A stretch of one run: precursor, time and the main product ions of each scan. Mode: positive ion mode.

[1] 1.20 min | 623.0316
<mz>623.031 558.013 541.004 540.003 477.983 475.988 470.219 457.977 455.979 415.965 413.967 393.960 351.947 331.939 289.925 189.058</mz>
<ab>100.0 26.7 7.4 78.3 31.3 15.2 5.1 3.8 13.5 9.9 10.3 14.2 5.5 7.2 4.5 3.7</ab>

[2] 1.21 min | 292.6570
<mz>244.143 226.131 205.070 189.045 188.042 171.044 159.059 155.048 147.077 146.024 143.082 143.045 129.064 127.049 86.048 86.013 84.032 70.013</mz>
<ab>26.0 7.7 10.5 12.4 100.0 9.2 9.1 11.0 12.5 19.8 34.9 10.7 16.9 10.3 22.2 8.4 7.7 9.0</ab>

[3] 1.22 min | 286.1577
<mz>243.018 229.130 212.093 203.063 183.119 173.061 155.046 141.066 129.064 127.048 120.040 117.033 116.029 110.030 98.932 86.049 84.032 70.013</mz>
<ab>7.4 44.0 8.4 5.6 7.3 72.4 28.2 15.8 11.4 98.3 15.0 6.0 78.7 27.1 6.4 27.0 8.8 100.0</ab>

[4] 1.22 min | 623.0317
<mz>623.032 558.014 541.004 540.003 477.984 475.989 470.222 455.979 415.963 413.967 393.960 351.947 331.938</mz>
<ab>100.0 26.8 8.9 79.7 33.3 14.3 4.7 15.0 10.3 8.9 13.7 4.7 6.0</ab>

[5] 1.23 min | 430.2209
<mz>260.104 244.107 227.080 189.059 171.046 159.044 157.100 155.047 147.041 143.083 143.046 130.012 129.064 127.048 120.040 86.049 86.012 70.014</mz>
<ab>100.0 83.6 14.0 50.7 58.7 16.2 10.5 44.0 52.5 29.1 42.2 12.6 17.1 34.8 11.6 41.3 53.5 29.3</ab>

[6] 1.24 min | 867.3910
<mz>867.389 683.328 682.328 681.322 669.319 624.265 568.271 512.251 511.246 456.201 454.187 438.192 414.190 399.193 398.192 318.113 244.108 171.046</mz>
<ab>71.5 7.3 31.2 100.0 13.4 6.9 7.7 16.9 65.1 11.5 13.0 9.8 8.1 7.1 44.7 13.8 14.9 9.8</ab>

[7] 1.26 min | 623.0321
<mz>623.032 558.014 541.004 540.002 477.984 475.988 470.220 457.975 455.980 415.964 413.968 393.960 351.946 331.938 289.926</mz>
<ab>100.0 30.3 8.6 91.7 36.6 17.1 7.2 4.2 14.4 11.4 11.7 18.5 6.3 8.5 4.1</ab>

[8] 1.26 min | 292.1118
<mz>244.142 205.069 189.045 188.042 170.029 159.058 147.028 146.025 144.045 143.083 132.043 130.027 129.063 127.046 118.025 86.049 72.029 70.014</mz>
<ab>5.5 6.6 11.5 100.0 6.9 14.2 6.3 58.4 18.6 6.6 10.5 10.2 7.6 7.8 7.4 9.9 5.7 8.3</ab>

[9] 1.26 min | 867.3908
<mz>867.392 683.326 682.328 681.323 669.321 568.272 512.249 511.247 456.203 454.185 438.193 414.192 399.195 398.193 318.114 286.121 244.106 171.045</mz>
<ab>78.4 8.4 30.1 100.0 14.2 5.2 22.2 65.3 11.2 11.0 14.3 11.5 13.5 51.6 12.3 5.6 11.0 10.3</ab>

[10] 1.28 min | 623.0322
<mz>623.032 558.015 541.005 540.003 477.984 475.989 470.220 457.976 455.982 415.964 413.967 393.960 351.947 331.939</mz>
<ab>100.0 27.4 8.0 80.2 30.3 14.7 6.2 4.2 14.1 11.2 9.8 14.4 5.7 5.8</ab>

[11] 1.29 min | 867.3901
<mz>867.391 683.326 682.326 681.324 669.322 512.250 511.247 456.201 454.188 438.191 414.187 399.194 398.194 381.166 318.115 268.111 244.109 171.046</mz>
<ab>64.7 8.6 29.0 100.0 10.8 13.5 60.0 6.9 8.8 9.5 9.0 9.0 43.4 5.4 9.6 5.7 6.7 6.6</ab>

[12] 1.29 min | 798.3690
<mz>798.369 796.406 795.402 670.305 642.274 641.298 640.293 543.236 415.225 414.225 400.180 399.177 398.195 373.161 318.115 311.119 245.091 155.047</mz>
<ab>98.0 43.8 75.0 20.5 14.5 34.5 100.0 31.5 12.3 53.5 17.3 43.1 15.5 19.0 28.2 20.0 12.4 18.1</ab>

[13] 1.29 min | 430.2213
<mz>261.109 260.103 244.107 189.057 171.045 159.044 155.048 147.041 143.081 143.045 141.031 130.011 129.064 127.048 86.049 86.012 84.031 70.013</mz>
<ab>9.9 100.0 18.6 11.2 43.9 6.4 8.4 18.1 18.3 34.4 4.4 4.8 10.8 11.5 12.1 43.8 5.4 10.6</ab>

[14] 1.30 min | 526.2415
<mz>524.247 523.250 499.221 343.151 329.143 318.116 301.135 287.125 286.121 268.111 244.108 189.059 187.079 187.042 171.045 155.047 127.048 70.012</mz>
<ab>15.9 28.5 26.1 22.4 25.5 14.9 15.7 21.4 100.0 15.5 57.6 74.3 64.7 24.4 21.7 71.7 54.7 23.4</ab>

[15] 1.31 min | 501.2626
<mz>374.204 373.197 302.118 284.142 256.145 245.091 242.092 203.112 189.058 172.049 171.081 171.045 155.048 143.082 143.046 127.047 86.048 86.012</mz>
<ab>14.4 50.6 16.2 28.2 18.7 15.6 16.9 12.1 23.4 13.8 10.9 100.0 17.2 14.2 39.7 16.9 16.9 17.6</ab>

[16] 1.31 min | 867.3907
<mz>867.390 683.328 682.328 681.323 669.320 568.268 512.249 511.247 456.201 454.188 438.190 414.190 399.196 398.193 318.115 268.109 244.108 171.047</mz>
<ab>73.3 10.2 33.7 100.0 12.8 6.8 13.9 65.3 7.9 6.4 9.6 10.7 9.2 51.8 8.6 4.8 19.5 9.8</ab>

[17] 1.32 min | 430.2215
<mz>261.107 260.104 244.105 189.058 187.079 172.047 171.045 159.042 155.047 147.041 143.083 143.046 141.028 129.064 127.048 86.049 86.012 70.013</mz>
<ab>12.3 100.0 9.2 8.2 6.3 6.5 41.6 4.1 9.6 12.2 23.5 27.8 4.0 7.4 6.8 6.7 29.8 8.7</ab>

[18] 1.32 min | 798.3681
<mz>798.367 796.405 795.403 670.310 642.284 641.294 640.294 543.237 415.230 414.224 400.176 399.178 373.162 318.114 311.119 260.104 244.144 171.046</mz>
<ab>100.0 42.5 80.3 18.7 17.3 35.4 91.0 19.6 12.2 50.3 21.8 59.5 22.2 28.7 14.0 11.5 17.9 12.5</ab>

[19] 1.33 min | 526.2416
<mz>526.240 524.250 523.244 499.221 343.147 329.168 329.143 286.122 272.142 244.109 189.058 187.077 187.040 171.045 155.047 129.063 127.049 70.013</mz>
<ab>17.6 21.2 38.4 30.9 19.6 17.1 19.8 100.0 24.4 30.3 60.6 50.9 15.2 32.6 75.6 17.8 48.6 28.5</ab>

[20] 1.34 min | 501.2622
<mz>374.200 373.197 302.118 299.117 284.143 256.145 245.091 242.091 203.111 189.059 172.049 171.045 155.047 143.082 143.045 127.048 86.048 86.013</mz>
<ab>10.6 54.8 13.9 10.6 28.5 27.2 15.6 13.0 12.6 15.4 10.4 100.0 15.1 15.2 38.3 11.8 16.4 20.1</ab>

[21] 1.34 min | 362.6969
<mz>332.171 329.178 313.153 312.151 272.152 255.125 249.124 226.095 175.089 171.081 156.050 155.048 143.082 141.064 129.063 127.048 72.030 70.013</mz>
<ab>7.7 38.8 8.1 38.6 10.7 49.2 30.1 12.3 17.4 22.7 8.3 51.2 100.0 8.5 14.3 48.5 18.3 18.2</ab>

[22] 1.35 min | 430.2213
<mz>261.107 260.104 244.106 189.058 187.081 172.050 171.045 159.044 155.047 147.041 143.082 143.045 141.030 129.065 127.048 86.048 86.012 70.013</mz>
<ab>10.3 100.0 10.6 4.3 4.1 4.2 41.6 5.3 12.7 16.3 20.1 32.4 5.5 7.5 6.4 13.6 30.7 7.3</ab>

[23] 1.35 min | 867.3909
<mz>867.392 683.328 682.326 681.322 669.322 624.261 568.276 512.249 511.248 456.199 454.188 438.190 414.189 399.195 398.194 268.110 244.107 171.046</mz>
<ab>79.0 8.5 41.9 100.0 13.2 8.6 6.0 19.0 69.4 6.1 11.2 12.1 14.2 9.2 46.9 7.0 12.2 10.4</ab>

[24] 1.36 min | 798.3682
<mz>798.368 796.408 795.404 670.308 642.279 641.295 640.295 543.236 414.226 400.177 399.177 382.161 373.159 318.113 311.120 268.110 260.105 245.092</mz>
<ab>100.0 25.0 48.6 17.9 17.9 40.4 90.2 23.7 31.8 24.6 58.6 10.1 18.9 12.4 18.2 13.8 11.1 10.4</ab>

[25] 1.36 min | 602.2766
<mz>433.167 432.165 417.176 414.153 357.128 319.110 263.085 262.083 243.094 242.091 214.092 191.038 171.045 155.048 143.082 143.045 127.047 86.013</mz>
<ab>21.0 100.0 11.0 5.3 18.9 8.3 7.2 15.4 7.0 43.6 8.3 25.8 44.2 5.9 7.8 11.4 5.4 7.8</ab>

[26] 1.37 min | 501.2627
<mz>374.200 373.197 302.119 299.119 284.143 256.145 245.091 242.092 203.112 189.058 172.048 171.045 155.048 143.082 143.046 127.048 86.049 86.012</mz>
<ab>10.2 49.5 14.1 8.8 26.7 24.9 20.1 10.4 12.7 11.7 8.4 100.0 15.8 11.1 30.7 11.6 15.2 14.8</ab>

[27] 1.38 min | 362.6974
<mz>329.179 312.150 283.120 272.153 255.124 249.125 226.095 215.089 212.113 175.088 171.082 158.059 155.048 143.082 141.066 127.047 72.029 70.013</mz>
<ab>35.8 47.6 6.7 7.5 47.5 28.3 12.9 7.1 9.0 11.3 21.7 8.9 44.8 100.0 10.3 48.1 16.3 19.8</ab>

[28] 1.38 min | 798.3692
<mz>798.369 796.408 795.404 670.307 642.276 641.295 640.295 543.236 457.198 414.226 400.176 399.178 373.165 268.109 260.103 256.109 245.092 155.047</mz>
<ab>100.0 18.7 46.1 19.6 25.2 44.2 94.6 31.7 10.2 23.8 29.5 74.4 13.3 13.1 13.1 9.6 14.5 10.2</ab>

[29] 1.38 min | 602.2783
<mz>433.167 432.164 417.171 412.212 357.128 320.110 319.110 263.088 262.083 243.094 242.092 214.093 191.038 187.042 171.045 143.081 143.046 86.012</mz>
<ab>24.9 100.0 15.6 5.7 20.1 5.6 10.1 10.7 17.7 6.5 55.6 9.0 26.7 5.8 44.6 7.7 13.5 11.3</ab>

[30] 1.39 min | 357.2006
<mz>244.107 227.079 188.082 187.079 175.091 173.059 156.046 155.048 129.064 127.048 120.040 86.050 70.013</mz>
<ab>30.8 7.2 6.4 100.0 4.4 7.2 5.0 51.0 5.0 51.6 5.3 17.3 23.6</ab>

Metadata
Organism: Paenibacillus peoriae
Acquired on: impact HD
Study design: Four DSMZ bacterial strains were cultured in four DSMZ media at two temperatures and extracted with methanol or water by C18 SPE. The exometabolome was profiled by LC-MS/MS to validate the predicted ngercheumicin nonribosomal peptide cluster of Photobacterium galatheae.
Run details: setting: growth temperature 30 C; strain: DSM 8320; extract: methanol; medium: DSMZ medium 514
Data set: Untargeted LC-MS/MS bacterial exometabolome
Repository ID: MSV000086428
